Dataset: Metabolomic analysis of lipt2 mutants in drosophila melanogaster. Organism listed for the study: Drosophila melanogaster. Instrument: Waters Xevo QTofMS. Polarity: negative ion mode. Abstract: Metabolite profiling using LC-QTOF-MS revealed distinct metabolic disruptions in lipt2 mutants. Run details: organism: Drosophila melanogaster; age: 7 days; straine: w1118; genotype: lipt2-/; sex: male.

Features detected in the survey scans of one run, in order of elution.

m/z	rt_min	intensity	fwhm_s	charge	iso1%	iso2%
122.028	11.54	2.0e0	5	-	-	-
693.805	11.55	3.0e0	6	-	-	-
105.018	11.56	6.0e0	5	-	-	-
101.021	11.56	5.7e0	4	-	-	-
228.119	11.56	5.1e0	6	-	-	-
162.987	11.56	3.0e0	4	-	-	-
200.809	11.56	3.0e0	4	-	-	-
219.041	11.57	7.1e0	6	-	-	-
352.138	11.59	7.1e0	7	-	-	-
147.063	11.59	6.1e0	2	-	-	-
121.029	11.59	5.1e0	7	-	-	-
254.970	11.59	5.1e0	6	-	-	-
321.000	11.59	4.1e0	3	-	-	-
187.058	11.60	5.1e0	5	-	-	-
230.925	11.60	3.0e0	4	-	-	-
119.033	11.61	2.5e1	19	-	-	-
154.084	11.61	8.1e0	6	-	-	-
92.932	11.61	8.1e0	9	-	-	-
91.006	11.61	6.1e0	6	-	-	-
143.029	11.63	2.5e1	6	-	-	-
130.944	11.63	2.3e1	2	-	-	-
100.934	11.63	1.8e1	7	-	-	-
102.956	11.63	1.5e1	20	-	-	-
144.070	11.63	4.5e0	6	-	-	-
207.842	11.63	3.0e0	6	-	-	-
157.991	11.64	2.1e1	8	-	-	-
202.096	11.64	1.7e1	9	-	-	-
104.953	11.64	5.1e0	4	-	-	-
128.002	11.66	6.1e0	6	-	-	-
129.055	11.66	5.1e0	6	-	-	-
101.061	11.66	3.0e0	6	-	-	-
118.930	11.68	2.5e1	47	-	-	-
89.024	11.68	2.2e1	11	1	14	-
349.195	11.68	1.2e1	4	-	-	-
158.878	11.68	3.0e0	4	-	-	-
136.060	11.69	2.0e0	6	-	-	-
175.095	11.70	2.7e1	6	-	-	-
200.097	11.70	1.9e1	6	-	-	-
161.080	11.70	7.1e0	11	-	-	-
351.179	11.70	5.3e0	3	-	-	-
129.089	11.70	4.1e0	3	-	-	-
594.867	11.70	3.0e0	6	-	-	-
184.059	11.71	1.2e1	5	-	-	-
191.089	11.71	1.2e1	10	-	-	-
145.047	11.71	4.1e0	6	-	-	-
108.903	11.73	2.7e1	78	-	-	-
144.977	11.73	1.6e1	8	-	-	-
73.031	11.73	4.1e0	8	-	-	-
217.048	11.74	2.9e1	15	-	-	-
728.372	11.74	8.1e0	4	-	-	-
92.926	11.75	1.2e1	13	-	-	-
99.045	11.75	1.1e1	9	-	-	-
264.129	11.75	3.0e0	6	-	-	-
181.073	11.76	2.7e1	5	-	-	-
135.046	11.76	1.9e1	5	-	-	-
89.022	11.76	1.3e1	5	-	-	-
158.088	11.76	9.9e0	8	-	-	-
110.900	11.77	2.7e1	34	-	-	-
142.018	11.77	2.2e1	8	-	-	-
154.050	11.77	1.3e1	6	-	-	-
120.930	11.77	8.1e0	6	-	-	-
105.018	11.77	6.7e0	7	-	-	-
241.134	11.77	3.0e0	7	-	-	-
99.011	11.77	3.0e0	4	-	-	-
238.997	11.78	1.4e1	6	-	-	-
255.060	11.78	5.1e0	7	-	-	-
129.089	11.80	4.1e0	6	-	-	-
74.939	11.81	1.1e1	8	-	-	-
128.004	11.81	6.1e0	2	-	-	-
96.967	11.81	5.1e0	5	-	-	-
186.076	11.81	4.1e0	7	-	-	-
258.761	11.81	2.0e0	6	-	-	-
100.935	11.82	2.3e1	20	-	-	-
173.080	11.82	6.1e0	6	-	-	-
224.981	11.82	4.1e0	7	-	-	-
74.942	11.84	1.2e1	25	-	-	-
61.022	11.84	3.0e0	5	-	-	-
130.947	11.85	2.2e1	17	-	-	-
111.083	11.85	1.5e1	8	-	-	-
118.971	11.85	1.0e1	8	-	-	-
94.929	11.87	7.1e0	10	-	-	-
255.817	11.87	5.1e0	8	-	-	-
153.059	11.87	4.1e0	5	-	-	-
195.812	11.88	2.0e1	16	-	-	-
144.973	11.88	1.7e1	7	-	-	-
207.065	11.88	4.1e0	4	-	-	-
219.047	11.89	1.0e1	7	-	-	-
117.019	11.89	8.1e0	4	-	-	-
352.935	11.89	7.6e0	6	-	-	-
91.005	11.90	5.1e0	3	-	-	-
92.930	11.91	1.4e1	4	-	-	-
239.101	11.92	1.3e1	6	-	-	-
87.010	11.94	1.0e1	19	-	-	-
99.047	11.94	7.1e0	17	-	-	-
112.983	11.95	2.9e1	7	-	-	-
100.931	11.95	1.6e1	6	-	-	-
102.960	11.95	1.0e1	7	-	-	-
129.015	11.95	8.1e0	4	-	-	-
103.042	11.95	4.1e0	8	-	-	-
96.961	11.96	6.1e0	5	-	-	-
144.969	11.97	1.5e1	4	-	-	-
221.088	11.97	3.0e0	5	-	-	-
187.097	11.98	1.0e1	4	-	-	-
118.974	11.99	1.4e1	6	-	-	-
191.098	11.99	9.9e0	4	-	-	-
143.033	12.01	2.1e1	20	-	-	-
170.087	12.01	1.3e1	7	-	-	-
92.926	12.01	1.2e1	10	-	-	-
272.112	12.01	6.1e0	6	-	-	-
73.032	12.01	4.1e0	4	-	-	-
874.432	12.01	4.1e0	6	-	-	-
91.059	12.01	3.0e0	5	-	-	-
816.449	12.02	1.2e1	4	-	-	-
99.041	12.02	1.0e1	3	-	-	-
224.981	12.02	7.1e0	6	-	-	-
850.422	12.03	1.3e1	3	-	-	-
87.045	12.03	1.2e1	21	-	-	-
118.970	12.03	1.0e1	5	-	-	-
240.946	12.03	3.0e0	4	-	-	-
85.027	12.03	3.0e0	3	-	-	-
350.133	12.03	3.0e0	2	-	-	-
815.432	12.04	2.4e1	4	-	-	-
200.096	12.05	1.6e1	6	-	-	-
202.098	12.05	1.6e1	4	-	-	-
112.898	12.05	8.1e0	6	-	-	-
125.042	12.06	8.8e0	6	-	-	-
850.123	12.06	5.1e0	5	-	-	-
157.090	12.08	2.2e1	5	-	-	-
184.069	12.08	7.1e0	10	-	-	-
104.953	12.08	6.1e0	9	-	-	-
230.089	12.08	6.1e0	2	-	-	-
134.887	12.08	4.1e0	4	-	-	-
157.087	12.09	1.9e1	6	-	-	-
60.018	12.09	8.1e0	9	-	-	-
154.081	12.10	7.1e0	7	-	-	-
159.567	12.10	3.0e0	6	-	-	-
121.030	12.11	7.1e0	6	-	-	-
217.047	12.12	2.8e1	5	-	-	-
194.117	12.12	1.6e1	6	-	-	-
254.977	12.12	9.0e0	7	-	-	-
117.022	12.12	4.7e0	3	-	-	-
257.122	12.12	4.1e0	6	-	-	-
80.917	12.12	3.0e0	4	-	-	-
309.104	12.12	2.0e0	4	-	-	-
171.075	12.13	1.6e1	6	-	-	-
120.925	12.13	9.6e0	7	-	-	-
73.031	12.13	7.1e0	6	-	-	-
143.035	12.15	1.3e1	6	-	-	-
134.939	12.15	1.2e1	6	-	-	-
289.109	12.15	1.0e1	6	-	-	-
125.048	12.15	8.1e0	8	-	-	-
241.122	12.15	8.1e0	5	-	-	-
142.019	12.16	2.1e1	53	-	-	-
173.078	12.16	1.3e1	6	-	-	-
240.002	12.16	3.0e0	6	-	-	-
238.989	12.17	1.3e1	8	-	-	-
96.961	12.17	8.1e0	6	-	-	-
80.974	12.17	3.0e0	6	-	-	-
89.023	12.18	2.4e1	42	-	-	-
352.942	12.18	5.1e0	8	-	-	-
114.894	12.18	2.0e0	4	-	-	-
100.933	12.19	1.6e1	11	-	-	-
87.006	12.19	1.1e1	8	-	-	-
165.022	12.19	8.7e0	9	-	-	-
194.985	12.19	2.0e0	4	-	-	-
209.012	12.20	4.1e0	6	-	-	-
158.743	12.20	3.0e0	5	-	-	-
130.947	12.22	2.0e1	5	-	-	-
159.431	12.22	3.0e0	4	-	-	-
233.046	12.24	2.5e1	6	-	-	-
134.943	12.24	1.6e1	17	-	-	-
154.087	12.24	1.2e1	5	-	-	-
120.930	12.24	9.5e0	6	-	-	-
165.017	12.25	1.0e1	10	-	-	-
111.083	12.25	8.6e0	7	-	-	-
85.032	12.25	5.1e0	10	-	-	-
187.057	12.25	3.5e0	6	-	-	-
352.958	12.26	8.1e0	3	-	-	-
159.062	12.26	7.1e0	6	-	-	-
184.060	12.29	8.1e0	8	-	-	-
102.956	12.30	1.5e1	25	-	-	-
101.026	12.30	9.1e0	11	-	-	-
182.993	12.30	8.1e0	10	-	-	-
195.816	12.31	3.0e0	6	-	-	-
155.071	12.32	2.3e1	11	-	-	-
130.944	12.32	2.2e1	7	-	-	-
113.097	12.32	1.0e1	3	-	-	-
59.953	12.32	2.0e0	8	-	-	-
108.901	12.33	2.1e1	11	-	-	-
125.048	12.33	1.3e1	6	-	-	-
131.035	12.33	4.1e0	5	-	-	-
157.994	12.36	2.8e1	17	-	-	-
118.967	12.36	9.5e0	16	-	-	-
120.924	12.36	9.1e0	7	-	-	-
60.021	12.36	6.1e0	8	-	-	-
87.044	12.37	1.2e1	12	-	-	-
144.973	12.38	1.4e1	17	-	-	-
134.947	12.38	1.3e1	11	-	-	-
239.002	12.38	1.0e1	8	-	-	-
145.056	12.38	3.0e0	6	-	-	-
172.098	12.39	2.1e1	6	-	-	-
202.095	12.39	1.7e1	14	-	-	-
169.046	12.39	1.2e1	13	-	-	-
254.970	12.39	9.1e0	12	-	-	-
100.934	12.40	1.7e1	13	-	-	-
272.113	12.40	1.0e1	5	-	-	-
184.059	12.41	1.2e1	5	-	-	-
88.048	12.41	2.0e0	6	-	-	-
87.011	12.43	1.3e1	7	-	-	-
94.923	12.44	9.1e0	7	-	-	-
117.020	12.44	5.4e0	10	-	-	-
80.979	12.44	4.1e0	6	-	-	-
338.929	12.44	4.1e0	6	-	-	-
200.099	12.45	1.7e1	22	-	-	-
74.940	12.45	9.1e0	17	-	-	-
104.953	12.45	6.1e0	21	-	-	-
401.144	12.45	4.1e0	3	-	-	-
183.121	12.45	2.1e0	7	-	-	-
134.893	12.46	5.1e0	7	-	-	-
101.023	12.47	1.4e1	4	-	-	-
105.016	12.47	7.0e0	6	-	-	-
197.809	12.48	1.4e1	8	-	-	-
280.128	12.48	1.1e1	4	-	-	-
143.972	12.50	7.8e0	5	-	-	-
105.023	12.50	4.1e0	5	-	-	-
195.809	12.51	7.1e0	6	-	-	-
175.094	12.52	8.1e0	10	-	-	-
191.085	12.52	7.1e0	5	-	-	-
96.964	12.52	6.1e0	8	-	-	-
118.931	12.53	2.1e1	18	-	-	-
120.928	12.53	1.1e1	8	-	-	-
137.015	12.53	2.0e0	7	-	-	-
156.103	12.54	1.9e1	7	-	-	-
170.080	12.54	1.2e1	5	-	-	-
87.007	12.54	9.1e0	10	-	-	-
60.021	12.54	7.3e0	7	-	-	-
114.017	12.54	4.1e0	4	-	-	-
340.927	12.54	2.0e0	5	-	-	-
184.063	12.55	7.1e0	6	-	-	-
206.116	12.55	2.0e0	4	-	-	-
110.900	12.57	2.1e1	10	-	-	-
274.168	12.57	1.7e1	7	-	-	-
159.060	12.57	6.0e0	4	-	-	-
157.086	12.58	1.8e1	6	-	-	-
85.032	12.58	4.1e0	10	-	-	-
202.980	12.58	3.0e0	6	-	-	-
151.042	12.59	1.1e1	4	-	-	-
91.002	12.61	6.1e0	3	-	-	-
225.065	12.62	3.0e0	4	-	-	-
105.017	12.62	3.0e0	6	-	-	-
96.964	12.64	9.1e0	7	-	-	-
333.106	12.64	7.9e0	5	-	-	-
96.922	12.64	3.0e0	6	-	-	-
202.091	12.65	1.6e1	6	-	-	-
92.928	12.66	1.4e1	15	-	-	-
60.016	12.66	1.1e1	17	-	-	-
87.010	12.66	9.1e0	15	-	-	-
159.100	12.66	5.1e0	6	-	-	-
108.903	12.67	2.4e1	19	-	-	-
199.143	12.67	1.3e1	6	-	-	-
111.081	12.67	9.1e0	8	-	-	-
296.128	12.67	8.1e0	4	-	-	-
134.944	12.68	1.1e1	4	-	-	-
104.949	12.68	8.1e0	6	-	-	-
182.076	12.68	3.0e0	5	-	-	-
61.019	12.68	3.0e0	14	-	-	-
145.086	12.69	1.5e1	5	-	-	-
94.922	12.69	6.0e0	15	-	-	-
154.091	12.69	4.1e0	6	-	-	-
308.942	12.69	4.1e0	6	-	-	-
94.929	12.71	7.1e0	10	-	-	-
119.035	12.72	2.2e1	6	-	-	-
238.999	12.72	9.1e0	7	-	-	-
121.033	12.72	5.1e0	6	-	-	-
233.048	12.72	4.1e0	3	-	-	-
187.094	12.72	3.0e0	4	-	-	-
254.969	12.73	9.1e0	11	-	-	-
120.929	12.73	8.1e0	10	-	-	-
157.085	12.74	1.6e1	7	-	-	-
199.146	12.74	1.5e1	3	-	-	-
280.126	12.74	1.2e1	3	-	-	-
220.100	12.74	8.8e0	6	-	-	-
74.942	12.74	8.1e0	6	-	-	-
102.051	12.74	2.0e0	4	-	-	-
105.022	12.74	2.0e0	6	-	-	-
136.044	12.75	4.1e0	8	-	-	-
157.088	12.76	1.2e1	8	-	-	-
104.953	12.76	8.1e0	6	-	-	-
209.005	12.76	3.0e0	6	-	-	-
172.096	12.78	3.0e0	3	-	-	-
118.929	12.79	2.4e1	14	-	-	-
143.980	12.79	6.1e0	11	-	-	-
197.819	12.79	6.1e0	6	-	-	-
132.944	12.80	2.5e1	8	-	-	-
108.900	12.80	2.1e1	10	-	-	-
144.980	12.80	1.6e1	8	-	-	-
313.223	12.80	5.1e0	7	-	-	-
338.925	12.80	5.1e0	8	-	-	-
108.904	12.81	2.5e1	7	-	-	-
202.100	12.81	1.6e1	3	-	-	-
60.016	12.81	8.3e0	13	-	-	-
243.143	12.81	8.1e0	5	-	-	-
80.973	12.81	5.1e0	8	-	-	-
143.026	12.82	1.3e1	13	-	-	-
73.023	12.82	6.1e0	6	-	-	-
322.960	12.83	4.1e0	8	-	-	-
83.016	12.83	2.0e0	6	-	-	-
100.937	12.87	2.4e1	8	-	-	-
73.028	12.87	5.1e0	7	-	-	-
170.082	12.88	1.2e1	5	-	-	-
262.117	12.88	1.1e1	6	-	-	-
280.129	12.88	1.0e1	6	-	-	-
87.005	12.88	6.1e0	7	-	-	-
99.008	12.88	2.0e0	6	-	-	-
91.002	12.89	7.1e0	7	-	-	-
109.045	12.89	4.1e0	6	-	-	-
118.934	12.90	1.8e1	3	-	-	-
219.050	12.90	9.4e0	11	-	-	-
154.089	12.90	6.1e0	6	-	-	-
204.090	12.92	4.1e0	7	-	-	-
110.897	12.93	2.0e1	29	-	-	-
159.983	12.93	5.1e0	6	-	-	-
116.970	12.94	2.0e1	16	-	-	-
100.933	12.94	1.2e1	8	-	-	-
87.044	12.94	1.2e1	4	-	-	-
200.101	12.95	2.5e1	9	-	-	-
157.085	12.95	1.8e1	8	-	-	-
94.925	12.95	6.9e0	9	-	-	-
199.144	12.95	6.1e0	8	-	-	-
117.021	12.95	5.4e0	8	-	-	-
199.097	12.96	1.2e1	6	-	-	-
105.011	12.96	4.1e0	5	-	-	-
172.095	12.97	4.1e0	4	-	-	-
102.957	12.99	2.0e1	15	-	-	-
217.044	12.99	1.5e1	5	-	-	-
87.008	12.99	1.2e1	11	-	-	-
143.033	12.99	7.8e0	8	-	-	-
118.969	12.99	7.1e0	6	-	-	-
108.903	13.00	2.2e1	30	-	-	-
92.928	13.00	1.2e1	4	-	-	-
209.006	13.00	3.0e0	6	-	-	-
135.043	13.01	1.4e1	8	-	-	-
184.058	13.01	8.0e0	11	-	-	-
91.004	13.01	7.1e0	11	-	-	-
154.962	13.01	2.0e0	6	-	-	-
99.046	13.02	6.1e0	6	-	-	-
131.949	13.02	2.0e0	6	-	-	-
322.956	13.03	5.1e0	6	-	-	-
85.024	13.04	4.1e0	8	-	-	-
102.954	13.07	1.3e1	4	-	-	-
87.014	13.07	1.0e1	3	-	-	-
143.977	13.07	8.1e0	3	-	-	-
129.018	13.07	5.8e0	3	-	-	-
100.930	13.08	1.7e1	6	-	-	-
159.985	13.08	5.1e0	9	-	-	-
224.977	13.08	4.1e0	8	-	-	-
217.048	13.09	1.8e1	3	-	-	-
104.953	13.09	6.1e0	6	-	-	-
89.022	13.10	2.6e1	22	-	-	-
169.049	13.10	9.3e0	7	-	-	-
74.936	13.10	8.1e0	5	-	-	-
434.960	13.10	5.1e0	5	-	-	-
116.969	13.13	2.1e1	6	-	-	-
196.134	13.13	1.8e1	5	-	-	-
135.041	13.13	1.1e1	6	-	-	-
152.068	13.14	1.2e1	6	-	-	-
134.891	13.14	5.1e0	6	-	-	-
142.019	13.15	2.2e1	36	-	-	-
130.945	13.16	2.0e1	29	-	-	-
172.100	13.16	9.1e0	6	-	-	-
143.031	13.16	8.2e0	5	-	-	-
154.083	13.16	5.7e0	7	-	-	-
87.045	13.17	1.0e1	4	-	-	-
116.086	13.20	3.0e0	4	-	-	-
297.129	13.20	3.0e0	6	-	-	-
102.956	13.21	1.4e1	6	-	-	-
157.089	13.21	1.3e1	14	-	-	-
112.899	13.21	4.1e0	8	-	-	-
117.023	13.21	3.0e0	3	-	-	-
87.007	13.22	8.1e0	11	-	-	-
96.965	13.22	7.1e0	6	-	-	-
157.990	13.23	2.8e1	15	-	-	-
228.124	13.23	2.6e1	6	-	-	-
101.023	13.23	6.1e0	5	-	-	-
60.017	13.24	1.0e1	8	-	-	-
120.928	13.24	1.0e1	10	-	-	-
99.048	13.24	5.1e0	4	-	-	-
111.026	13.24	4.1e0	6	-	-	-
248.962	13.24	4.1e0	4	-	-	-
109.038	13.27	4.1e0	8	-	-	-
85.029	13.27	3.0e0	4	-	-	-
118.931	13.29	2.4e1	12	-	-	-
182.988	13.29	8.1e0	6	-	-	-
114.053	13.29	5.1e0	10	-	-	-
74.943	13.30	7.1e0	6	-	-	-
154.089	13.30	6.1e0	6	-	-	-
651.418	13.30	3.0e0	4	-	-	-
352.944	13.31	7.1e0	6	-	-	-
184.066	13.31	7.1e0	7	-	-	-
89.023	13.32	2.6e1	25	-	-	-
